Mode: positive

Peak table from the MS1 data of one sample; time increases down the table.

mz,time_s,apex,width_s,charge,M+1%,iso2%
386.329,365,8.5e3,3,-,-,-
473.194,366,5.8e3,4,-,-,-
466.293,366,1.0e4,3,1,20,-
184.001,366,9.1e3,6,-,-,-
185.112,366,5.5e3,15,-,-,-
235.169,367,2.5e4,3,-,-,-
573.171,367,7.9e3,3,1,31,-
255.942,367,7.9e3,4,-,-,-
231.621,367,4.4e3,3,-,-,-
376.331,367,2.4e4,3,1,23,-
468.346,367,4.3e3,3,1,27,-
508.338,368,2.6e4,4,1,24,-
398.314,368,7.9e3,2,1,22,-
273.646,368,6.2e3,4,-,-,-
236.174,368,4.3e3,2,-,-,-
528.306,368,4.7e3,3,1,30,-
365.133,368,6.8e3,3,1,23,-
286.310,368,6.0e3,4,-,-,-
246.623,369,2.0e4,4,2,23,-
466.325,369,4.4e3,2,-,-,-
530.321,369,4.3e3,4,-,-,-
246.626,369,1.9e4,3,-,-,-
476.275,369,1.6e4,4,1,24,-
393.261,369,1.1e4,3,1,23,-
449.194,369,7.5e3,3,1,18,-
546.354,369,4.5e3,3,-,-,-
281.247,370,1.2e4,5,-,-,-
570.354,370,1.0e4,3,1,31,-
341.317,370,2.8e4,3,1,15,-
457.203,370,1.2e4,3,1,21,-
250.627,370,7.2e3,3,-,-,-
500.247,370,5.0e3,4,-,-,-
279.233,370,3.4e4,3,-,-,-
309.625,370,2.2e4,3,2,29,-
534.294,370,1.8e4,3,1,26,12
496.743,370,1.7e4,2,-,-,-
336.219,370,1.1e4,3,1,20,-
518.552,370,1.1e4,2,-,-,-
484.278,370,8.3e3,3,1,30,-
494.290,370,6.9e3,3,2,49,-
279.229,370,3.3e4,3,-,-,-
184.072,370,3.0e4,3,-,-,-
240.099,370,1.5e4,3,1,10,-
515.313,370,1.5e4,3,2,54,-
597.280,370,1.3e4,3,1,32,-
276.654,370,1.3e4,3,-,-,-
268.660,370,1.3e4,4,2,30,-
603.297,370,1.3e4,3,-,-,-
459.246,370,9.9e3,3,-,-,-
301.633,370,8.2e3,3,2,39,-
564.313,370,6.1e3,4,1,43,27
259.658,370,5.8e3,2,-,-,-
295.196,370,5.3e3,3,-,-,-
496.859,370,4.4e3,2,-,-,-
493.793,371,6.8e3,3,2,91,-
426.346,371,5.1e3,3,1,33,-
404.758,371,4.4e3,2,2,76,-
257.210,372,1.2e4,3,1,17,-
359.174,372,1.0e4,3,1,20,-
475.278,372,2.1e4,25,-,-,-
414.335,373,1.1e4,3,1,30,-
255.131,373,5.0e3,8,-,-,-
184.003,373,8.4e3,3,-,-,-
239.966,373,5.8e3,8,-,-,-
124.086,373,2.9e4,80,-,-,-
491.243,373,2.7e4,26,-,-,-
246.125,374,2.0e4,20,-,-,-
337.273,374,6.0e3,5,-,-,-
125.083,374,4.7e3,12,-,-,-
398.325,374,4.7e3,5,1,30,-
255.945,374,7.6e3,3,-,-,-
504.306,375,1.1e4,4,1,28,-
81.520,375,2.2e4,110,-,-,-
796.536,375,1.0e4,3,1,41,10
340.657,375,8.7e3,4,-,-,-
642.359,375,2.9e4,4,1,26,6
303.230,375,8.2e3,5,1,21,-
169.025,375,6.2e3,37,-,-,-
601.349,375,6.8e3,3,1,35,-
319.651,375,6.6e3,3,2,34,-
600.351,376,3.2e4,3,1,27,7
390.336,376,1.4e4,3,1,26,-
292.655,376,1.2e4,4,2,35,-
757.468,376,1.0e4,4,1,43,-
291.253,376,2.8e4,3,1,17,-
568.336,376,2.3e4,2,1,27,-
336.309,376,2.0e4,3,-,-,-
538.242,376,1.3e4,3,-,-,-
151.095,376,7.6e3,3,-,-,-
288.600,376,7.4e3,3,-,-,-
555.236,376,7.1e3,2,-,-,-
265.596,376,6.2e3,3,-,-,-
560.224,376,5.3e3,3,-,-,-
473.269,376,3.3e4,3,2,42,-
357.260,376,3.0e4,3,1,18,-
335.278,376,2.1e4,3,-,-,-
255.628,376,1.9e4,3,-,-,-
467.205,376,4.5e3,3,-,-,-
454.679,377,2.6e4,2,-,-,-
945.522,377,1.5e4,3,1,38,-
490.222,377,1.3e4,3,-,-,-
433.229,377,1.1e4,3,1,20,-
454.792,377,7.9e3,2,-,-,-
510.214,377,5.3e3,3,-,-,-
474.265,377,5.1e3,3,-,-,-
492.741,377,4.8e3,3,-,-,-
907.572,377,4.7e3,3,1,48,-
329.210,377,4.6e3,3,-,-,-
603.297,377,1.8e4,2,1,24,-
282.277,377,1.2e4,4,-,-,-
450.356,377,8.9e3,3,1,29,-
472.212,377,8.2e3,3,-,-,-
431.185,377,4.8e3,4,-,-,-
375.201,377,4.4e3,5,-,-,-
740.402,377,4.3e3,2,2,49,-
713.441,377,3.0e4,3,1,33,8
472.769,377,1.1e4,3,-,-,-
739.911,377,6.5e3,3,-,-,-
474.746,377,4.4e3,3,-,-,-
342.511,377,4.3e3,3,3,45,-
486.301,378,2.3e4,3,2,63,-
495.291,378,2.2e4,3,-,-,-
513.261,378,1.9e4,3,2,45,-
307.262,378,1.2e4,3,-,-,-
482.735,378,1.0e4,4,1,19,-
505.278,378,7.9e3,3,2,55,-
647.433,378,6.2e3,4,-,-,-
463.762,378,6.0e3,3,2,43,-
752.942,378,1.0e4,3,1,37,-
993.119,378,9.7e3,3,1,35,-
971.596,378,8.0e3,4,1,64,-
565.314,378,6.2e3,5,-,-,-
760.929,378,6.0e3,3,2,53,-
336.220,378,5.6e3,3,-,-,-
136.930,378,4.7e3,5,-,-,-
685.389,378,4.4e3,5,1,41,-
297.146,378,8.7e3,4,2,33,-
971.583,378,7.6e3,3,1,68,-
342.333,378,6.5e3,4,-,-,-
521.639,378,6.4e3,3,3,75,-
417.763,378,6.2e3,3,2,43,-
140.542,378,5.5e3,4,-,-,-
792.433,378,5.0e3,3,2,80,-
926.513,378,5.0e3,3,1,51,-
280.170,379,3.4e4,3,-,-,-
499.206,379,2.8e4,2,-,-,-
524.299,379,2.7e4,3,2,34,-
259.658,379,2.4e4,3,2,41,-
754.986,379,2.3e4,3,2,92,-
500.688,379,1.8e4,3,-,-,-
177.956,379,1.6e4,6,-,-,-
258.643,379,1.3e4,3,-,-,-
503.285,379,1.2e4,3,-,-,-
351.201,379,1.1e4,3,3,64,-
991.989,379,9.5e3,2,-,-,-
277.665,379,9.4e3,3,2,35,-
499.471,379,8.8e3,2,-,-,-
534.788,379,8.7e3,4,-,-,-
522.793,379,7.4e3,3,1,37,-
557.288,379,6.5e3,4,-,-,-
148.531,379,6.0e3,4,-,-,-
499.581,379,5.8e3,2,-,-,-
997.673,379,5.5e3,3,1,47,-
291.616,379,5.5e3,4,-,-,-
771.965,379,5.0e3,2,2,85,-
143.955,379,4.7e3,3,-,-,-
483.238,379,4.3e3,4,-,-,-
765.980,379,2.8e4,3,2,96,-
267.943,379,2.5e4,3,-,-,-
515.545,379,2.4e4,2,-,-,-
444.367,379,2.3e4,3,1,25,-
269.643,379,1.8e4,3,-,-,-
518.732,379,1.6e4,4,-,-,-
525.298,379,1.2e4,3,2,41,-
374.189,379,1.0e4,5,2,45,-
565.783,379,1.0e4,4,2,53,-
517.310,379,8.5e3,3,2,46,-
527.298,379,8.1e3,3,2,37,-
485.782,379,7.9e3,3,-,-,-
289.675,379,6.9e3,3,2,54,-
268.318,379,6.5e3,3,-,-,-
641.364,379,5.1e3,4,-,-,-
298.143,379,4.6e3,4,2,41,-
564.771,379,4.4e3,3,-,-,-
796.965,379,4.3e3,3,-,-,-
597.281,379,3.3e4,5,1,32,-
502.288,379,2.1e4,4,-,-,-
493.793,379,2.1e4,5,-,-,-
564.315,379,2.0e4,4,-,-,-
289.177,379,1.6e4,5,-,-,-
258.640,379,1.4e4,4,-,-,-
797.473,379,1.2e4,4,2,82,-
557.797,379,1.2e4,4,2,51,-
805.461,379,9.6e3,3,2,85,-
603.408,379,7.5e3,4,-,-,-
986.575,379,6.9e3,4,-,-,-
302.136,379,6.5e3,6,2,54,-
159.946,379,6.0e3,5,-,-,-
788.980,379,6.0e3,4,2,104,-
595.260,379,5.7e3,5,1,38,-
275.634,379,5.6e3,4,-,-,-
543.271,379,5.6e3,4,2,52,-
796.978,379,4.7e3,3,-,-,-
475.214,380,1.6e4,2,-,-,-
240.099,380,8.5e3,3,-,-,-
318.617,380,8.2e3,6,-,-,-
602.273,380,7.3e3,5,-,-,-
775.981,380,9.0e3,2,2,85,-
586.303,380,6.4e3,5,1,28,-
528.320,380,2.9e4,3,2,45,-
301.634,380,1.5e4,5,1,23,-
559.383,380,1.3e4,4,-,-,-
318.119,380,8.0e3,6,-,-,-
546.352,380,6.0e3,3,-,-,-
299.166,381,4.7e3,5,-,-,-
424.337,381,4.3e3,3,-,-,-
522.588,381,1.6e4,2,-,-,-
604.434,381,5.6e3,3,-,-,-
576.655,381,4.9e3,3,-,-,-
760.581,381,4.5e3,14,-,-,-
618.246,381,4.4e3,6,-,-,-
281.158,381,1.8e4,3,-,-,-
606.308,381,1.0e4,3,1,30,-
560.412,381,9.6e3,5,1,30,-
272.666,381,7.7e3,3,2,44,-
604.442,381,5.4e3,4,-,-,-
322.631,381,5.4e3,3,2,40,-
332.331,381,2.5e4,3,1,20,-
400.701,381,1.1e4,2,-,-,-
366.136,381,8.5e3,3,-,-,-
532.619,381,6.4e3,3,-,-,-
471.331,382,2.4e4,4,-,-,-
399.249,382,2.1e4,3,-,-,-
422.322,382,1.6e4,3,1,25,-
553.312,382,6.0e3,4,-,-,-
555.289,382,4.5e3,7,1,26,-
516.385,382,1.5e4,3,1,29,-
509.282,382,6.2e3,3,-,-,-
488.584,382,5.1e3,3,-,-,-
421.233,382,3.4e4,3,-,-,-
427.306,382,3.3e4,4,-,-,-
472.360,382,2.6e4,3,-,-,-
271.151,382,8.8e3,4,1,21,-
167.011,382,7.0e3,6,-,-,-
315.181,382,4.4e3,5,-,-,-
383.278,383,2.5e4,4,-,-,-
491.244,383,2.1e4,6,-,-,-
214.918,383,2.1e4,6,1,7,-
110.008,383,9.8e3,6,-,-,-
271.154,383,9.3e3,4,1,19,-
356.277,383,5.3e3,4,-,-,-
465.260,383,5.0e3,4,1,23,-
408.293,383,4.4e3,3,1,38,-
142.976,383,1.9e4,6,-,-,-
143.996,383,1.0e4,5,-,-,-
428.335,383,2.2e4,4,1,24,-
473.265,383,1.8e4,4,1,22,-
547.234,383,1.1e4,4,1,25,-
531.268,383,1.1e4,3,1,34,-
384.306,383,1.0e4,4,-,-,-
255.945,383,5.5e3,4,-,-,-
128.018,383,5.0e3,7,-,-,-
84.959,384,1.9e4,6,-,-,-
317.208,384,1.7e4,4,1,20,-
337.273,384,1.6e4,5,1,22,-
184.001,384,6.6e3,2,-,-,-
354.336,384,4.4e3,3,-,-,-
277.216,384,9.1e3,3,-,-,-
170.095,384,2.1e4,3,2,18,-
283.227,384,1.6e4,3,-,-,-
301.237,384,9.8e3,3,-,-,-
402.182,384,5.4e3,1,1,24,-
327.249,384,4.2e3,6,-,-,-
385.188,385,2.4e4,3,1,21,-
626.368,385,1.6e4,4,1,27,9
209.189,385,1.4e4,3,1,17,-
191.178,385,8.1e3,3,1,16,-
323.221,385,7.4e3,3,-,-,-
279.096,385,1.1e4,2,-,-,-
284.330,385,9.4e3,3,-,-,-
409.746,386,2.0e4,3,2,41,-
470.383,386,1.4e4,3,-,-,-
586.240,386,6.1e3,3,-,-,-
782.570,386,5.5e3,4,1,42,-
485.777,386,1.1e4,3,-,-,-
278.607,386,1.1e4,3,-,-,-
301.605,386,9.3e3,4,2,36,-
581.250,386,7.0e3,3,-,-,-
970.542,386,4.8e3,4,-,-,-
459.244,386,3.3e4,4,-,-,-
251.642,386,3.1e4,4,2,36,-
457.202,386,2.7e4,2,1,18,-
536.228,386,1.4e4,3,-,-,-
518.760,386,1.3e4,2,-,-,-
278.604,386,1.2e4,3,-,-,-
510.268,386,9.0e3,2,2,65,-
502.518,386,8.9e3,2,-,-,-
462.518,386,6.4e3,2,-,-,-
430.770,386,6.0e3,4,2,48,-
527.243,386,4.3e3,3,2,52,-
308.294,386,2.7e4,4,1,21,-
959.607,386,2.1e4,3,1,44,-
498.230,386,2.1e4,4,-,-,-
481.930,386,1.5e4,3,-,-,-
757.907,386,9.9e3,2,-,-,-
491.794,386,9.6e3,2,-,-,-
419.252,386,7.5e3,5,-,-,-
252.643,386,6.1e3,4,2,26,-
538.224,386,5.1e3,4,-,-,-
970.535,386,4.9e3,3,-,-,-
982.578,386,4.8e3,2,1,45,-
539.277,387,1.0e4,3,2,52,-
778.927,387,7.1e3,3,2,80,-
372.345,387,5.3e3,3,-,-,-
309.294,387,5.3e3,2,-,-,-
486.270,387,1.0e4,7,-,-,-
758.418,387,8.7e3,4,2,50,-
512.317,387,1.4e4,3,2,72,-
939.566,387,6.3e3,3,1,60,37
529.293,387,5.1e3,2,2,47,-
489.773,387,5.0e3,3,2,60,-
912.498,387,4.8e3,3,-,-,-
497.250,388,1.6e4,5,2,48,-
917.594,388,1.4e4,3,1,42,18
470.288,388,1.0e4,2,2,71,-
422.299,388,5.9e3,3,-,-,-
184.072,388,1.6e4,4,-,-,-
561.313,388,1.4e4,5,-,-,-
524.157,388,1.4e4,2,-,-,-
526.887,388,7.1e3,3,-,-,-
240.099,388,6.2e3,5,-,-,-
290.640,388,5.5e3,5,-,-,-
373.866,388,4.3e3,4,-,-,-
500.304,388,2.5e4,2,-,-,-
491.308,388,2.1e4,3,2,67,-
625.453,388,1.4e4,2,-,-,-
533.837,388,7.3e3,4,-,-,-
802.001,388,6.5e3,3,2,79,-
770.951,388,5.4e3,3,2,90,-
715.896,388,4.7e3,4,2,84,-
876.581,388,4.5e3,3,-,-,-
509.281,388,4.5e3,3,-,-,-
439.793,389,3.1e4,3,-,-,-
284.295,389,2.4e4,3,1,19,-
417.236,389,2.0e4,4,1,20,-
439.896,389,1.7e4,3,-,-,-
717.942,389,1.4e4,3,2,80,-
875.582,389,1.2e4,3,1,41,15
230.638,389,9.7e3,4,-,-,-
736.916,389,9.6e3,3,2,73,-
510.285,389,8.0e3,2,2,54,-
477.779,389,7.9e3,3,-,-,-
508.284,389,7.9e3,3,2,53,-
533.843,389,7.2e3,3,-,-,-
395.253,389,6.6e3,3,1,22,-
271.650,389,5.5e3,2,-,-,-
449.781,389,5.2e3,3,-,-,-
373.872,389,5.1e3,3,3,60,-
290.158,389,4.8e3,5,-,-,-
464.769,389,4.7e3,4,-,-,-
759.972,389,4.6e3,3,-,-,-
728.933,389,4.5e3,2,2,89,-
420.285,389,2.5e4,3,1,20,-
913.529,389,2.4e4,3,1,42,-
239.636,389,1.4e4,3,-,-,-
364.258,389,1.3e4,3,1,19,-
623.298,389,1.2e4,8,1,26,-
875.588,389,9.5e3,3,1,52,20
528.363,389,9.4e3,6,-,-,-
494.219,389,8.0e3,3,1,41,44
282.652,389,7.2e3,4,-,-,-
590.330,389,7.1e3,5,-,-,-
506.797,389,7.1e3,5,2,101,-
562.311,389,5.6e3,4,-,-,-
770.963,389,5.5e3,2,2,90,-
870.491,389,5.4e3,3,1,41,-
552.317,389,4.7e3,4,2,63,-
460.500,389,4.7e3,3,-,-,-
474.226,389,1.4e4,4,-,-,-
322.631,389,1.4e4,9,2,36,-
251.149,389,8.8e3,4,-,-,-
451.211,389,7.2e3,4,-,-,-
476.748,389,7.2e3,4,-,-,-
314.641,389,5.8e3,9,2,47,-
456.220,390,2.2e4,4,-,-,-
260.658,390,1.7e4,4,-,-,-
506.277,390,1.1e4,5,-,-,-
247.630,390,7.3e3,4,-,-,-
539.241,390,7.2e3,3,-,-,-
257.598,390,8.2e3,4,-,-,-
644.262,390,4.8e3,7,-,-,-
629.312,390,1.8e4,4,1,27,-
530.322,390,5.1e3,4,-,-,-
321.213,391,1.7e4,2,-,-,-
332.330,391,1.4e4,3,-,-,-
198.940,391,1.3e4,1,-,-,-
101.949,391,1.1e4,1,-,-,-
151.034,391,6.5e3,7,-,-,-
548.373,391,7.8e3,4,1,30,-
400.305,391,4.6e3,14,-,-,-
